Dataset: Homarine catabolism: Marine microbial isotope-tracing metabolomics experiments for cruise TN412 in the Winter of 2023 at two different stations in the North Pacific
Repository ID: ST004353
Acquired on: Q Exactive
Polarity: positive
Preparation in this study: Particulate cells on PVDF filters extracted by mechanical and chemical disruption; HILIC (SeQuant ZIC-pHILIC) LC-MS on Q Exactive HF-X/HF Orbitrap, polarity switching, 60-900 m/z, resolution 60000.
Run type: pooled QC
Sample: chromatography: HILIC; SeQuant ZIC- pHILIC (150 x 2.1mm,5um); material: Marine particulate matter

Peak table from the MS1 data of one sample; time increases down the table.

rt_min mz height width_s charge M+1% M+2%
1.43 301.216 6.8e4 16 - - -
1.43 277.180 6.2e4 21 - - -
1.43 297.206 5.6e4 16 - - -
1.43 381.904 5.3e4 12 - - -
1.43 379.147 4.8e4 6 - - -
1.43 166.098 4.2e4 15 - - -
1.44 165.114 6.5e4 29 - - -
1.44 389.251 5.9e4 16 - - -
1.44 102.067 4.2e4 8 - - -
1.46 269.211 1.7e5 11 1 22 -
1.46 313.177 9.0e4 15 - - -
1.46 586.307 7.4e4 13 - - -
1.46 318.215 5.4e4 8 - - -
1.46 324.202 5.0e4 11 - - -
1.46 370.259 4.8e4 8 - - -
1.46 177.127 4.7e4 8 - - -
1.47 315.196 2.4e5 12 - - -
1.47 333.206 1.7e5 16 - - -
1.47 291.194 1.4e5 10 - - -
1.47 321.242 1.3e5 14 - - -
1.47 265.180 1.2e5 10 - - -
1.47 355.188 9.8e4 14 - - -
1.47 376.248 8.0e4 10 - - -
1.47 285.146 6.5e4 10 - - -
1.47 361.235 5.6e4 11 - - -
1.47 342.107 5.1e4 14 - - -
1.47 382.905 3.9e4 6 - - -
1.47 125.090 3.5e4 7 - - -
1.49 378.264 2.3e5 10 1 26 -
1.49 384.311 1.1e5 15 - - -
1.49 445.234 1.1e5 22 - - -
1.49 310.238 1.0e5 13 - - -
1.49 289.179 9.6e4 13 - - -
1.49 354.264 9.4e4 11 - - -
1.49 342.264 7.8e4 10 - - -
1.49 60.045 7.0e4 62 - - -
1.49 336.253 6.6e4 10 - - -
1.49 109.102 5.7e4 34 - - -
1.49 655.831 5.6e4 6 - - -
1.49 279.196 5.5e4 11 - - -
1.49 228.196 5.1e4 11 - - -
1.49 300.203 5.0e4 12 - - -
1.49 749.803 4.7e4 6 - - -
1.49 571.850 4.6e4 6 - - -
1.49 295.226 4.2e4 6 - - -
1.50 380.280 2.1e5 15 1 23 -
1.50 131.118 2.1e5 164 - - -
1.50 273.185 1.6e5 10 - - -
1.50 275.201 1.4e5 13 - - -
1.50 249.185 1.4e5 13 - - -
1.50 267.196 1.3e5 11 - - -
1.50 352.248 1.2e5 15 - - -
1.50 105.070 9.0e4 26 - - -
1.50 191.128 7.9e4 13 - - -
1.50 106.972 7.9e4 21 - - -
1.50 249.149 6.6e4 15 - - -
1.50 324.238 6.0e4 15 - - -
1.52 263.164 2.7e5 11 - - -
1.52 275.277 1.8e5 21 - - -
1.52 317.211 1.7e5 18 - - -
1.52 394.259 1.5e5 14 1 30 -
1.52 331.209 1.4e5 15 - - -
1.52 308.222 1.3e5 7 - - -
1.52 331.190 1.3e5 22 - - -
1.52 312.253 1.1e5 12 - - -
1.52 321.174 1.1e5 18 - - -
1.52 101.060 8.9e4 7 - - -
1.52 330.264 8.3e4 15 - - -
1.52 329.173 7.3e4 6 - - -
1.52 84.064 6.6e4 13 - - -
1.52 326.242 5.1e4 18 - - -
1.52 307.189 5.0e4 18 - - -
1.52 210.058 4.4e4 7 - - -
1.52 377.169 3.9e4 10 - - -
1.54 259.148 2.9e5 10 - - -
1.54 309.227 1.7e5 15 - - -
1.54 357.204 1.7e5 15 - - -
1.54 299.201 1.4e5 14 - - -
1.54 309.206 9.1e4 24 - - -
1.54 344.243 8.1e4 17 - - -
1.54 379.186 8.0e4 16 - - -
1.54 245.154 7.7e4 11 - - -
1.54 371.183 6.8e4 22 - - -
1.54 119.086 6.4e4 25 - - -
1.54 235.081 5.7e4 36 - - -
1.54 302.233 5.3e4 9 - - -
1.54 358.259 5.2e4 7 - - -
1.54 401.167 5.1e4 6 - - -
1.54 309.144 4.4e4 6 - - -
1.54 223.096 4.4e4 13 - - -
1.54 364.213 4.2e4 7 - - -
1.54 145.101 3.7e4 8 - - -
1.54 353.170 3.0e4 5 - - -
1.55 396.274 1.1e5 21 - - -
1.55 287.162 7.6e4 12 - - -
1.55 392.243 7.1e4 13 - - -
1.55 484.898 5.5e4 6 - - -
1.55 338.269 5.4e4 4 - - -
1.55 342.227 4.9e4 14 - - -
1.55 181.122 4.4e4 9 - - -
1.55 314.233 4.3e4 12 - - -
1.55 382.879 4.3e4 8 - - -
1.55 408.238 3.9e4 12 - - -
1.55 377.230 3.8e4 5 - - -
1.57 158.154 1.2e5 15 - - -
1.57 140.082 1.1e5 5 - - -
1.57 410.202 9.6e4 10 - - -
1.57 103.087 5.7e4 9 - - -
1.57 327.142 5.3e4 11 - - -
1.57 191.164 4.5e4 12 - - -
1.57 129.062 4.0e4 10 - - -
1.57 106.066 3.8e4 7 - - -
1.57 292.014 3.3e4 8 - - -
1.57 843.302 3.2e4 8 - - -
1.58 221.170 1.6e5 26 - - -
1.58 95.024 1.2e5 36 - - -
1.58 356.280 9.9e4 15 - - -
1.58 346.222 8.3e4 18 - - -
1.58 300.217 8.0e4 12 - - -
1.58 295.066 6.9e4 5 - - -
1.58 332.869 6.0e4 19 - - -
1.58 139.112 5.1e4 14 - - -
1.58 347.185 5.0e4 11 - - -
1.58 329.280 4.2e4 5 - - -
1.58 228.069 4.0e4 38 - - -
1.58 151.112 3.6e4 14 - - -
1.58 353.936 3.6e4 11 - - -
1.58 401.229 3.6e4 6 - - -
1.60 258.054 1.1e5 13 - - -
1.60 328.248 9.3e4 14 - - -
1.60 251.185 8.4e4 15 - - -
1.60 287.149 8.0e4 15 - - -
1.60 211.109 7.8e4 6 - - -
1.60 373.199 7.7e4 19 - - -
1.60 217.107 7.7e4 12 - - -
1.60 273.167 5.9e4 13 - - -
1.60 233.091 5.3e4 6 - - -
1.60 129.070 5.3e4 14 - - -
1.60 322.186 5.2e4 13 - - -
1.61 350.217 1.7e5 13 - - -
1.61 98.985 1.6e5 7 - - -
1.61 255.073 9.9e4 5 - - -
1.61 337.237 9.2e4 18 - - -
1.61 410.254 7.2e4 24 - - -
1.61 368.243 7.0e4 16 - - -
1.61 193.095 6.6e4 9 - - -
1.61 129.333 6.5e4 21 - - -
1.61 207.159 5.1e4 6 - - -
1.61 112.051 4.8e4 15 - - -
1.61 305.173 4.4e4 8 - - -
1.61 167.107 4.4e4 5 - - -
1.61 384.238 4.1e4 6 - - -
1.61 239.128 3.4e4 5 - - -
1.61 310.186 3.3e4 5 - - -
1.63 293.211 1.4e5 23 - - -
1.63 370.207 9.5e4 12 - - -
1.63 326.232 8.8e4 13 - - -
1.63 208.191 6.9e4 11 - - -
1.63 295.195 6.6e4 6 - - -
1.63 256.167 4.9e4 4 - - -
1.63 528.888 3.5e4 13 - - -
1.63 466.888 3.2e4 8 - - -
1.64 91.055 2.5e5 391 - - -
1.64 185.115 2.4e5 7 - - -
1.64 89.060 7.7e4 10 - - -
1.64 349.201 6.6e4 25 - - -
1.64 67.042 4.6e4 31 - - -
1.64 143.154 3.9e4 12 - - -
1.66 180.159 1.9e5 8 - - -
1.66 298.201 1.4e5 14 - - -
1.66 312.225 1.1e5 14 - - -
1.66 275.125 7.8e4 12 - - -
1.66 115.076 6.6e4 14 - - -
1.66 468.244 6.5e4 16 - - -
1.66 133.086 5.8e4 14 - - -
1.66 303.157 4.6e4 10 - - -
1.66 298.186 4.4e4 14 - - -
1.66 215.088 4.3e4 12 - - -
1.67 107.071 1.2e5 9 - - -
1.67 155.107 5.3e4 14 - - -
1.67 696.822 5.1e4 7 - - -
1.67 281.175 4.6e4 13 - - -
1.67 366.227 4.4e4 19 - - -
1.69 197.117 1.0e5 7 - - -
1.69 342.152 8.2e4 14 - - -
1.69 215.077 6.1e4 29 - - -
1.69 340.267 4.9e4 12 - - -
1.69 295.154 4.5e4 8 - - -
1.69 324.217 4.2e4 8 - - -
1.69 236.113 4.1e4 16 - - -
1.70 476.307 1.2e5 17 - - -
1.70 216.196 8.2e4 6 - - -
1.70 402.016 5.2e4 59 - - -
1.70 284.186 3.3e4 8 - - -
1.72 196.170 2.5e5 13 - - -
1.72 97.077 2.3e5 4 - - -
1.72 171.149 2.2e5 26 - - -
1.72 73.065 1.4e5 10 - - -
1.72 262.238 7.4e4 11 - - -
1.72 109.076 7.2e4 10 - - -
1.72 97.065 6.8e4 17 - - -
1.72 97.089 6.2e4 10 - - -
1.72 375.215 5.6e4 14 - - -
1.72 330.228 5.6e4 8 - - -
1.72 126.066 4.6e4 11 - - -
1.72 844.775 4.5e4 5 - - -
1.72 342.264 4.0e4 9 - - -
1.72 129.062 3.5e4 6 - - -
1.72 116.127 3.5e4 7 - - -
1.73 288.253 1.7e5 25 - - -
1.73 149.117 8.2e4 13 - - -
1.73 312.180 7.3e4 15 - - -
1.73 303.121 6.7e4 11 - - -
1.73 747.829 5.7e4 11 - - -
1.73 107.086 5.6e4 13 - - -
1.73 213.931 4.9e4 25 - - -
1.73 340.212 4.5e4 10 - - -
1.73 135.081 4.4e4 17 - - -
1.73 123.117 4.2e4 18 - - -
1.73 246.170 4.1e4 9 - - -
1.73 92.058 3.4e4 8 - - -
1.75 99.092 2.5e5 7 - - -
1.75 246.243 2.5e5 21 - - -
1.75 432.280 1.9e5 15 - - -
1.75 156.138 1.2e5 11 - - -
1.75 121.065 1.2e5 15 - - -
1.75 321.155 1.2e5 9 - - -
1.75 279.159 1.1e5 10 - - -
1.75 326.196 8.3e4 13 - - -
1.75 372.223 7.4e4 11 - - -
1.75 333.152 7.1e4 8 - - -
1.75 253.143 6.9e4 12 - - -
1.75 281.138 6.7e4 6 - - -
1.75 370.259 6.6e4 15 - - -
1.75 520.333 6.3e4 16 - - -
1.75 362.093 6.2e4 33 - - -
1.75 804.757 5.1e4 9 - - -
1.75 261.149 5.1e4 4 - - -
1.75 336.202 4.3e4 8 - - -
1.75 398.290 3.9e4 13 - - -
1.75 106.066 3.8e4 25 - - -
1.76 215.125 1.6e5 7 - - -
1.76 328.196 1.5e5 8 - - -
1.76 313.126 7.0e4 6 - - -
1.76 400.916 6.2e4 46 - - -
1.76 178.123 6.0e4 43 - - -
1.76 194.154 5.2e4 5 - - -
1.76 183.102 3.9e4 7 - - -
1.76 384.238 3.6e4 6 - - -
1.76 336.326 3.4e4 9 - - -
1.76 257.153 3.2e4 6 - - -
1.78 193.144 9.3e4 10 - - -
1.78 308.170 8.0e4 9 - - -
1.78 171.117 4.4e4 25 - - -
1.78 400.245 4.3e4 12 - - -
1.78 102.128 4.3e4 13 - - -
1.78 267.123 4.3e4 8 - - -
1.78 169.122 3.6e4 17 - - -
1.79 388.254 2.5e5 13 1 21 -
1.79 95.050 6.9e4 51 - - -
1.79 358.881 4.5e4 5 - - -
1.79 433.284 4.0e4 7 - - -
1.79 172.133 3.0e4 5 - - -
1.81 184.170 1.0e5 12 - - -
1.81 171.138 9.8e4 18 - - -
1.81 532.297 6.4e4 11 - - -
1.81 696.820 6.2e4 10 - - -
1.81 285.174 5.7e4 7 - - -
1.82 93.070 1.9e5 76 - - -
1.82 312.202 1.5e5 9 - - -
1.82 117.055 1.1e5 8 - - -
1.82 527.886 6.6e4 34 - - -
1.82 112.420 4.7e4 10 - - -
1.82 210.170 4.5e4 5 - - -
1.82 248.222 4.3e4 12 - - -
1.84 75.100 5.5e4 42 - - -
1.84 82.066 4.8e4 31 - - -
1.84 623.829 4.5e4 6 - - -
1.85 289.126 2.5e5 9 1 22 25
1.85 279.170 7.3e4 11 - - -
1.85 219.215 7.0e4 16 - - -
1.85 123.081 3.9e4 14 - - -
1.85 364.249 3.5e4 10 - - -
1.87 327.201 7.4e4 12 - - -
1.87 314.196 6.5e4 19 - - -
1.87 215.176 5.5e4 7 - - -
1.87 297.041 4.4e4 12 - - -
1.88 473.198 1.9e5 38 - - -
1.88 272.186 7.4e4 26 - - -
1.88 633.849 4.7e4 15 - - -
1.88 228.196 4.7e4 31 - - -
1.88 398.885 4.3e4 17 - - -
1.88 329.280 3.3e4 13 - - -
1.91 283.175 1.9e5 9 - - -
1.91 811.803 5.4e4 13 - - -
1.91 212.074 5.0e4 5 - - -
1.91 228.232 3.6e4 11 - - -
1.93 122.071 2.7e5 4 - - -
1.93 70.066 1.8e5 34 - - -
1.93 87.056 1.8e5 4 - - -
1.93 151.098 1.8e5 5 - - -
1.93 266.173 1.6e5 9 - - -
1.93 136.087 1.4e5 7 - - -
1.93 245.186 1.1e5 13 - - -
1.93 102.067 1.0e5 6 - - -
1.93 166.098 1.0e5 12 - - -
1.93 117.066 1.0e5 7 - - -
1.93 138.066 8.5e4 8 - - -
1.93 127.087 7.9e4 5 - - -
1.93 305.157 7.2e4 8 - - -
1.93 142.098 5.8e4 8 - - -
1.93 96.056 5.3e4 9 - - -
1.93 484.899 5.1e4 11 - - -
1.93 105.045 4.4e4 11 - - -
1.94 116.071 5.4e4 7 - - -
1.94 188.027 3.8e4 24 - - -
1.94 248.186 3.6e4 7 - - -
1.96 289.249 2.8e5 9 1 16 -
1.96 252.991 8.7e4 5 - - -
1.96 292.983 7.4e4 5 - - -
1.97 86.097 1.0e5 41 - - -
1.97 103.087 9.2e4 16 - - -
1.97 167.107 6.9e4 23 - - -
1.97 271.238 6.5e4 20 - - -
1.97 143.107 4.4e4 10 - - -
1.97 225.110 3.9e4 7 - - -
1.97 332.869 3.8e4 17 - - -
1.97 328.233 3.7e4 12 - - -
1.97 180.175 3.3e4 5 - - -
1.97 193.134 3.3e4 6 - - -
1.99 256.175 2.8e5 8 - - -
1.99 180.102 1.2e5 10 - - -
1.99 284.206 5.9e4 10 - - -
1.99 251.131 4.3e4 5 - - -
1.99 436.342 3.9e4 7 - - -
1.99 164.136 3.0e4 8 - - -
2.00 261.131 2.1e5 5 1 13 -
2.00 304.248 7.2e4 18 - - -
2.00 384.403 6.0e4 18 - - -
2.00 97.089 5.2e4 22 - - -
2.00 343.295 4.9e4 21 - - -
2.00 112.062 4.4e4 19 - - -
2.00 804.757 3.7e4 7 - - -
2.02 246.206 2.7e5 14 - - -
2.02 263.142 4.6e4 7 - - -
2.02 129.333 4.3e4 25 - - -
2.02 178.086 4.0e4 7 - - -
2.02 227.285 3.1e4 9 - - -
2.04 353.936 4.8e4 14 - - -
2.04 89.080 4.4e4 8 - - -
2.04 286.212 3.8e4 11 - - -
2.05 111.092 2.1e5 16 - - -
2.05 112.175 4.5e4 15 - - -
2.05 147.959 4.0e4 14 - - -
2.05 129.031 3.9e4 10 - - -
2.07 117.102 6.3e4 14 - - -
2.07 342.107 5.0e4 17 - - -
2.07 112.200 3.1e4 27 - - -
2.08 117.091 2.0e5 5 - - -
2.08 179.065 1.2e5 6 - - -
2.08 112.076 8.2e4 15 - - -
2.08 91.042 3.3e4 12 - - -
2.10 230.175 6.9e4 6 - - -
2.10 124.076 6.2e4 16 - - -
2.10 717.830 4.8e4 11 - - -
2.10 338.056 4.1e4 8 - - -
2.10 91.051 4.0e4 7 - - -
2.11 453.344 2.2e5 23 1 34 -
2.11 266.160 1.5e5 8 - - -
2.11 231.170 1.1e5 9 - - -
2.11 252.025 6.7e4 30 - - -
2.11 176.128 4.6e4 6 - - -
2.11 294.874 4.5e4 25 - - -
2.13 151.097 1.7e5 6 - - -
2.13 119.069 1.0e5 83 - - -
2.13 239.087 9.6e4 6 - - -
2.13 107.086 3.5e4 23 - - -
2.14 130.086 1.4e5 8 - - -
2.14 174.113 1.3e5 8 - - -
2.14 107.071 8.4e4 7 - - -
2.14 247.210 4.3e4 15 - - -
2.14 391.209 4.1e4 9 - - -
2.14 696.821 4.1e4 11 - - -
2.14 123.733 3.0e4 13 - - -
2.16 340.259 1.5e5 15 - - -
2.16 138.091 1.4e5 11 - - -
2.16 282.155 5.4e4 10 - - -
2.16 811.802 5.0e4 6 - - -
2.16 216.159 3.8e4 5 - - -
2.17 307.115 2.1e5 11 - - -
2.17 80.948 5.5e4 58 - - -
2.17 300.165 4.9e4 8 - - -
2.17 215.088 4.1e4 31 - - -
2.19 109.102 6.5e4 18 - - -
2.19 129.102 5.6e4 9 - - -
2.19 84.064 4.4e4 5 - - -
2.19 283.139 3.8e4 5 - - -
2.19 112.025 3.2e4 13 - - -
2.19 436.342 3.1e4 6 - - -
2.19 199.170 2.9e4 5 - - -
